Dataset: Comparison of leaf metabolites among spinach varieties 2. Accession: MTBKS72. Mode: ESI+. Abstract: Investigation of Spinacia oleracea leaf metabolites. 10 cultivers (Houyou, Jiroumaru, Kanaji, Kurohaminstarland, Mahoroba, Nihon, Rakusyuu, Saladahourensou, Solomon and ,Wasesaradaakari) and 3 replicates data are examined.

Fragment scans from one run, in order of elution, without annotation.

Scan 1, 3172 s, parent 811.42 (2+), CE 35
DOMINANT: 680.13; 736.35; 737.04; 788.16
INTERMEDIATE: 665.84; 666.61; 680.99; 722.72; 723.54; 727.78; 793.66; 802.20; 994.43; 1065.46; 1164.56; 1165.56; 1221.58; 1222.61
MINOR: 789.09; 995.47; 1066.52; 1166.61

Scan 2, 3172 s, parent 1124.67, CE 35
DOMINANT: 1065.65; 1066.64; 1106.67
INTERMEDIATE: 994.60; 995.71; 1105.69
MINOR: 863.55; 864.54; 1037.69; 1038.70; 1067.56; 1096.72

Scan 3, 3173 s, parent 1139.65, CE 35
DOMINANT: 1081.61; 1121.62
MINOR: 1010.60; 1053.67; 1111.69

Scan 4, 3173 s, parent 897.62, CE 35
DOMINANT: 479.50; 603.23; 613.46; 626.91; 651.85; 658.34; 671.64; 726.78; 739.86; 785.79; 829.37; 832.54; 851.32; 897.57

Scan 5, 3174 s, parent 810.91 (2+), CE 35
DOMINANT: 679.88; 680.54; 722.58; 736.27; 736.97; 788.14; 1164.53
INTERMEDIATE: 666.06; 727.67; 793.64; 1065.41; 1066.48; 1165.56; 1221.55; 1222.70
MINOR: 308.20; 538.39; 666.93; 792.81; 802.11; 994.46; 1166.49

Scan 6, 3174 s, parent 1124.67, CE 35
DOMINANT: 1065.70; 1066.65; 1106.69
INTERMEDIATE: 994.62; 995.72; 1105.65
MINOR: 863.56; 1038.69; 1067.68; 1095.56; 1096.73

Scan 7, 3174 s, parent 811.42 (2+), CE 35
DOMINANT: 680.12; 736.63
INTERMEDIATE: 666.17; 680.93; 722.64; 728.00; 737.49; 788.14; 793.66; 801.69; 1065.54; 1164.59; 1165.57; 1221.56; 1222.64
MINOR: 723.44; 789.02; 792.97; 994.38; 995.48; 1066.57; 1166.58

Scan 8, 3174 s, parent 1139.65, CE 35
DOMINANT: 1081.60; 1121.59
MINOR: 1010.61; 1053.67; 1082.69; 1111.65

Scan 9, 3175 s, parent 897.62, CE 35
DOMINANT: 356.06; 361.43; 406.20; 433.51; 467.48; 534.87; 588.72; 619.64; 654.28; 669.36; 701.74; 711.73; 768.73; 783.77; 784.77; 812.44; 825.84; 838.61; 866.18
INTERMEDIATE: 611.56; 617.63; 851.56

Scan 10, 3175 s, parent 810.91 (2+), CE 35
DOMINANT: 680.04; 736.57; 788.09
INTERMEDIATE: 666.12; 680.96; 722.61; 737.46; 793.15; 994.51; 1065.52; 1164.56; 1165.56; 1221.52
MINOR: 308.28; 723.39; 727.64; 728.29; 794.01; 801.68; 1066.53; 1166.54; 1222.65

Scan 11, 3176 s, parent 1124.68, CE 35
DOMINANT: 1065.70; 1066.66; 1105.66; 1106.71
INTERMEDIATE: 994.57; 995.67
MINOR: 863.51; 898.63; 1037.71; 1038.67; 1067.74; 1095.79; 1096.67

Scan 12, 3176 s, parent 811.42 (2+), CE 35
DOMINANT: 679.85; 680.46; 736.65; 737.49
INTERMEDIATE: 666.12; 681.07; 722.48; 788.19; 793.31; 801.77; 1065.47; 1164.50; 1165.50; 1221.62
MINOR: 308.26; 723.18; 727.96; 794.05; 994.41; 1066.60; 1166.57; 1222.57

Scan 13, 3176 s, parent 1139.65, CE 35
DOMINANT: 1081.63; 1121.63
MINOR: 1010.47; 1053.73

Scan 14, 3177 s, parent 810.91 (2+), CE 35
DOMINANT: 679.89; 680.53; 722.63; 736.30; 737.10; 788.13; 1164.55
INTERMEDIATE: 666.08; 727.61; 792.84; 793.66; 801.74; 994.51; 1065.50; 1066.51; 1165.54; 1221.61; 1222.73
MINOR: 308.23; 421.42; 456.35; 789.03

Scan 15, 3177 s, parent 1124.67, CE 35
DOMINANT: 1065.67; 1066.64; 1105.68; 1106.65
INTERMEDIATE: 994.63; 995.66
MINOR: 863.51; 1037.66; 1038.68; 1095.69; 1096.69

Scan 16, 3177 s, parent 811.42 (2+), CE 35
DOMINANT: 680.17; 736.70
INTERMEDIATE: 666.18; 681.00; 722.80; 737.46; 788.23; 801.76; 1065.56; 1164.57; 1165.57; 1221.56; 1222.57
MINOR: 666.98; 727.75; 738.15; 789.02; 793.25; 793.87; 994.51; 1066.62; 1166.55

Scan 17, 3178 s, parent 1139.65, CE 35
DOMINANT: 1081.56; 1121.59
MINOR: 914.59; 1010.50; 1053.76; 1111.60

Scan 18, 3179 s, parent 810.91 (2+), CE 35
DOMINANT: 666.02; 680.08; 722.61; 736.32; 737.02; 788.09; 1164.53
INTERMEDIATE: 680.93; 727.89; 793.68; 801.69; 994.56; 1065.48; 1066.47; 1165.53; 1221.63; 1222.66
MINOR: 308.22; 671.72; 723.51; 788.95; 792.88

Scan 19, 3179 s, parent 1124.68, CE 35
DOMINANT: 1065.64; 1066.62; 1106.65
INTERMEDIATE: 994.56; 995.63; 1105.65
MINOR: 863.54; 1037.70; 1038.68; 1095.71; 1096.63

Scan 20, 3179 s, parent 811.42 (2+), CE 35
DOMINANT: 679.84; 680.57; 736.63; 737.47
INTERMEDIATE: 666.20; 722.70; 787.94; 788.57; 793.69; 801.73; 1065.47; 1164.51; 1165.56; 1221.55
MINOR: 308.14; 681.49; 727.84; 728.57; 994.40; 1066.46; 1166.60; 1222.54

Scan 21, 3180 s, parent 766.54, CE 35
DOMINANT: 587.42
INTERMEDIATE: 243.66; 333.50; 569.57
MINOR: 261.61; 309.47; 321.43; 337.30; 353.15; 451.44; 567.55; 679.45; 695.55; 713.87; 731.20

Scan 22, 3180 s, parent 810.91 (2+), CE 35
DOMINANT: 680.18; 736.57; 788.13
INTERMEDIATE: 666.12; 722.64; 737.46; 793.18; 1065.45; 1164.58; 1165.54; 1221.52
MINOR: 439.19; 456.14; 538.06; 667.14; 793.84; 801.79; 994.48; 995.64; 1066.58; 1166.69; 1222.69

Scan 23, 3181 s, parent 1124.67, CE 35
DOMINANT: 1065.64; 1066.66; 1106.67
INTERMEDIATE: 995.57; 1105.67
MINOR: 994.58; 1038.64; 1095.73; 1096.81

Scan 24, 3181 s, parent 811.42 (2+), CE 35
DOMINANT: 680.14; 736.68
INTERMEDIATE: 666.20; 681.03; 722.76; 737.54; 788.16; 793.21; 801.81; 1065.59; 1164.57; 1165.55
MINOR: 667.10; 727.75; 728.38; 788.97; 794.09; 994.48; 1066.57; 1166.53; 1221.67; 1222.66

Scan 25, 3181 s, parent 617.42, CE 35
DOMINANT: 299.12; 525.25; 559.39; 599.58
INTERMEDIATE: 197.27; 203.32; 209.29; 211.26; 221.20; 247.06; 275.30; 287.15; 309.53; 312.27; 334.33; 335.41; 405.29; 413.39; 431.66; 471.27; 518.64; 557.42

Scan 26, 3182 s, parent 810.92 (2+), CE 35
DOMINANT: 679.78; 680.50; 722.68; 736.34; 737.03; 787.87; 1164.55
INTERMEDIATE: 666.07; 728.05; 788.61; 792.90; 793.64; 801.76; 994.53; 1065.44; 1165.59; 1221.50; 1222.55
MINOR: 308.27; 439.26; 727.43; 728.70

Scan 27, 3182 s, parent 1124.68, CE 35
DOMINANT: 1065.59; 1066.62; 1106.65
INTERMEDIATE: 994.62; 995.58; 1105.65
MINOR: 1037.78; 1038.83; 1095.63; 1096.65

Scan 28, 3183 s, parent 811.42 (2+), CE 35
DOMINANT: 666.24; 680.26; 736.47; 737.17
INTERMEDIATE: 681.08; 722.97; 788.26; 788.96; 794.00; 801.86; 1065.47; 1066.50; 1164.57; 1165.57; 1166.48; 1221.55; 1222.63
MINOR: 667.00; 672.05; 727.80; 793.19; 994.44

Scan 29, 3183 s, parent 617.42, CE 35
DOMINANT: 221.16; 524.49; 539.99; 559.32; 598.41; 599.40
INTERMEDIATE: 184.27; 193.14; 197.21; 222.28; 223.20; 307.97; 309.68; 313.16; 387.42; 391.48; 392.31; 511.83; 539.15; 543.32; 581.37; 600.48

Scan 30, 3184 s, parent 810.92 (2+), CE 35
DOMINANT: 680.00; 736.62
INTERMEDIATE: 665.95; 666.70; 680.98; 722.60; 737.49; 788.07; 793.41; 994.41; 1065.46; 1164.49; 1165.53; 1221.65
MINOR: 308.10; 727.77; 788.79; 802.08; 995.43; 1066.60; 1166.43; 1222.54

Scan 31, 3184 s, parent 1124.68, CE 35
DOMINANT: 1065.69; 1066.65; 1106.69
INTERMEDIATE: 994.64; 995.63; 1105.69
MINOR: 863.64; 1037.70; 1038.70; 1095.63; 1096.65

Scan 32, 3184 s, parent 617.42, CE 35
DOMINANT: 301.40; 524.30; 559.39; 598.28; 599.36
INTERMEDIATE: 203.32; 234.97; 236.46; 251.38; 253.40; 265.36; 281.33; 285.28; 312.61; 365.55; 369.31; 389.55; 409.09; 431.43; 471.76; 542.85; 543.59

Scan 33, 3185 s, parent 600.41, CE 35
DOMINANT: 221.18; 222.09; 223.27; 299.34; 365.30; 391.31; 413.36; 419.33; 420.44; 431.35; 432.39; 543.37; 544.39; 581.41; 582.41
INTERMEDIATE: 181.11; 195.06; 207.22; 247.26; 375.31; 387.18; 392.37

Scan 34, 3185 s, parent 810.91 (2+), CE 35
DOMINANT: 680.04; 736.60
INTERMEDIATE: 665.81; 666.60; 680.92; 722.62; 737.47; 788.16; 793.15; 793.84; 1065.49; 1164.56; 1165.53; 1221.62
MINOR: 308.24; 723.55; 727.76; 789.05; 801.72; 994.46; 1066.51; 1222.62

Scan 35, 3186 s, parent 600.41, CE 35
DOMINANT: 181.13; 221.21; 222.26; 299.27; 365.38; 387.22; 391.36; 392.42; 419.36; 420.44; 431.40; 543.35; 544.43; 581.47; 582.44
INTERMEDIATE: 195.22; 209.31; 223.28; 247.31; 287.26; 377.34; 432.34

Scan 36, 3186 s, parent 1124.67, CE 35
DOMINANT: 1065.70; 1066.66; 1106.68
INTERMEDIATE: 994.78; 995.66; 1105.71
MINOR: 864.57; 1038.57; 1067.70; 1095.74; 1096.80

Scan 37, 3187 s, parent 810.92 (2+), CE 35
DOMINANT: 679.84; 680.51; 736.56; 788.16
INTERMEDIATE: 666.11; 722.38; 723.20; 737.41; 793.09; 793.99; 801.71; 1065.50; 1164.55; 1165.53; 1221.56
MINOR: 308.31; 727.74; 994.39; 995.41; 1066.59; 1166.55; 1222.67

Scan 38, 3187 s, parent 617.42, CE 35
DOMINANT: 220.98; 277.30; 335.41; 377.31; 405.25; 431.31; 511.75; 524.64; 525.41; 559.46; 581.75; 598.45; 599.41
INTERMEDIATE: 197.20; 209.39; 249.32; 289.46; 313.10; 327.51; 355.24; 379.50; 542.60

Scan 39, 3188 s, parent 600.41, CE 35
DOMINANT: 209.26; 221.13; 222.20; 299.30; 387.32; 391.37; 419.31; 420.38; 431.35; 432.36; 543.35; 544.42; 581.39; 582.39
INTERMEDIATE: 207.18; 223.22; 247.18; 275.22; 375.13; 392.44; 413.29; 507.34

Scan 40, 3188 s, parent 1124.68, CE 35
DOMINANT: 1065.67; 1066.65; 1105.67; 1106.68
INTERMEDIATE: 994.59; 995.64
MINOR: 1037.67; 1038.80; 1095.63; 1096.67

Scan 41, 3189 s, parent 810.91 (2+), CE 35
DOMINANT: 679.84; 680.52; 736.56
INTERMEDIATE: 666.11; 722.72; 737.43; 788.28; 793.49; 994.40; 1065.45; 1164.44; 1165.47; 1221.55
MINOR: 308.26; 727.68; 792.86; 801.59; 1066.50; 1222.62

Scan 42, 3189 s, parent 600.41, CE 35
DOMINANT: 221.24; 222.13; 299.37; 377.39; 387.24; 391.51; 392.40; 419.31; 420.41; 431.44; 543.36; 581.36; 582.33
INTERMEDIATE: 181.26; 197.27; 209.14; 223.17; 247.14; 365.25; 507.36; 542.58; 544.31

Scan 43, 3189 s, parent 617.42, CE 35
DOMINANT: 299.17; 391.43; 559.41; 598.45; 599.46
INTERMEDIATE: 184.04; 207.17; 208.05; 211.28; 221.20; 239.13; 270.35; 316.39; 326.39; 365.33; 374.87; 431.43; 524.37; 525.54; 561.51; 581.39; 589.01

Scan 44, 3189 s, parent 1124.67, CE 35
DOMINANT: 1065.63; 1066.64; 1105.61; 1106.64
INTERMEDIATE: 994.58; 995.61
MINOR: 863.50; 1037.66; 1038.64; 1095.65; 1096.70

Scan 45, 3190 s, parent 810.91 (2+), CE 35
DOMINANT: 680.07; 736.58
INTERMEDIATE: 666.05; 681.03; 722.67; 727.79; 737.40; 787.93; 788.68; 793.16; 1065.45; 1164.55; 1165.55; 1221.57
MINOR: 308.15; 666.91; 723.53; 794.03; 801.74; 994.34; 1066.50; 1222.63

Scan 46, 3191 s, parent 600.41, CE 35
DOMINANT: 207.16; 221.17; 222.18; 223.31; 299.33; 375.09; 377.35; 387.25; 391.30; 392.37; 419.41; 431.28; 432.39; 508.46; 543.33; 544.35; 581.39; 582.48
INTERMEDIATE: 247.14; 251.33; 388.36; 564.51

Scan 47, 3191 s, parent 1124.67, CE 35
DOMINANT: 1065.62; 1066.64; 1106.64
INTERMEDIATE: 994.64; 995.60; 1105.67
MINOR: 863.50; 864.58; 1037.66; 1038.62; 1062.66; 1067.69; 1095.74; 1096.66

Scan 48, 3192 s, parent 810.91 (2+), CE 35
DOMINANT: 680.09; 736.33; 737.01; 788.16; 1164.54
INTERMEDIATE: 666.08; 722.65; 728.19; 793.22; 801.71; 994.49; 1065.48; 1165.58; 1221.58; 1222.64
MINOR: 308.26; 681.05; 727.55; 788.99; 794.08; 995.51; 1066.44

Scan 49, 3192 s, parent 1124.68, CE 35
DOMINANT: 1065.67; 1066.64; 1106.65
INTERMEDIATE: 995.65; 1105.67
MINOR: 994.51; 1038.65; 1096.73

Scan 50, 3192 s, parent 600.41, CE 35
DOMINANT: 207.21; 209.33; 221.11; 222.26; 391.35; 392.32; 419.28; 420.47; 431.37; 543.39; 544.43; 581.41; 582.44
INTERMEDIATE: 181.18; 223.24; 261.27; 287.35; 299.30; 365.31; 387.30; 432.42; 508.31

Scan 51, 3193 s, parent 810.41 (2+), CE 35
DOMINANT: 680.18; 722.66; 736.34; 737.01; 788.16; 1164.53
INTERMEDIATE: 666.05; 728.06; 789.04; 793.12; 801.69; 994.50; 1065.44; 1066.43; 1165.51; 1166.64; 1221.63; 1222.63
MINOR: 308.27; 666.91; 727.36; 793.83

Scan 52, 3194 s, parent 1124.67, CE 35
DOMINANT: 1065.65; 1066.63; 1106.68
INTERMEDIATE: 994.65; 995.70; 1105.69
MINOR: 898.69; 1037.69; 1038.63; 1095.69; 1096.76

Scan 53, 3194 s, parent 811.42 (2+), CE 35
DOMINANT: 680.15; 736.69
INTERMEDIATE: 666.61; 681.03; 722.73; 737.52; 787.93; 788.58; 793.60; 802.10; 1065.55; 1164.52; 1165.52; 1221.57; 1222.63
MINOR: 665.87; 723.56; 727.85; 792.77; 995.42; 1066.55; 1166.51

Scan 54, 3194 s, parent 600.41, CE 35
DOMINANT: 207.14; 209.26; 221.14; 222.06; 299.21; 387.32; 391.28; 419.35; 420.32; 431.41; 507.43; 508.36; 541.42; 543.40; 544.37; 581.39; 582.37
INTERMEDIATE: 235.28; 377.25; 392.38; 432.37; 542.62

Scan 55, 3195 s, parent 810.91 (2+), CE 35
DOMINANT: 679.84; 680.52; 736.55
INTERMEDIATE: 666.08; 722.70; 737.46; 787.94; 788.61; 793.71; 1065.50; 1164.56; 1165.57; 1221.61
MINOR: 308.28; 538.37; 727.76; 792.89; 801.68; 994.51; 1066.45; 1166.56; 1222.62

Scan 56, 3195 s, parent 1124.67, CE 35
DOMINANT: 1065.67; 1066.68; 1106.70
INTERMEDIATE: 994.60; 995.61; 1105.69
MINOR: 1037.65; 1038.74; 1095.66; 1096.73

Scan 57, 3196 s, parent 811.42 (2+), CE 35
DOMINANT: 680.18; 736.72
INTERMEDIATE: 666.16; 681.03; 723.14; 737.47; 788.23; 789.11; 793.30; 802.02; 1065.48; 1164.54; 1165.52
MINOR: 722.35; 727.88; 728.72; 794.10; 994.53; 1066.53; 1166.71; 1221.54; 1222.56

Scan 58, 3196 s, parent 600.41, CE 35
DOMINANT: 209.20; 221.16; 223.17; 299.32; 387.24; 391.31; 419.41; 431.34; 507.34; 508.39; 543.37; 581.35; 582.43
INTERMEDIATE: 207.29; 222.18; 247.25; 275.21; 375.32; 377.33; 392.41; 432.42; 544.39

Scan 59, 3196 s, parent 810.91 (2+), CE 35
DOMINANT: 666.11; 680.07; 722.63; 736.37; 737.01; 788.10; 1164.55
INTERMEDIATE: 680.92; 727.72; 793.19; 794.02; 801.70; 994.41; 1065.48; 1066.51; 1165.54; 1221.61; 1222.51
MINOR: 308.30; 538.25; 728.56; 995.50

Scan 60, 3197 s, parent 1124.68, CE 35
DOMINANT: 1065.73; 1066.64; 1105.70; 1106.69
INTERMEDIATE: 994.64; 995.66
MINOR: 863.59; 864.70; 1037.64; 1038.61; 1067.62; 1095.63; 1096.76
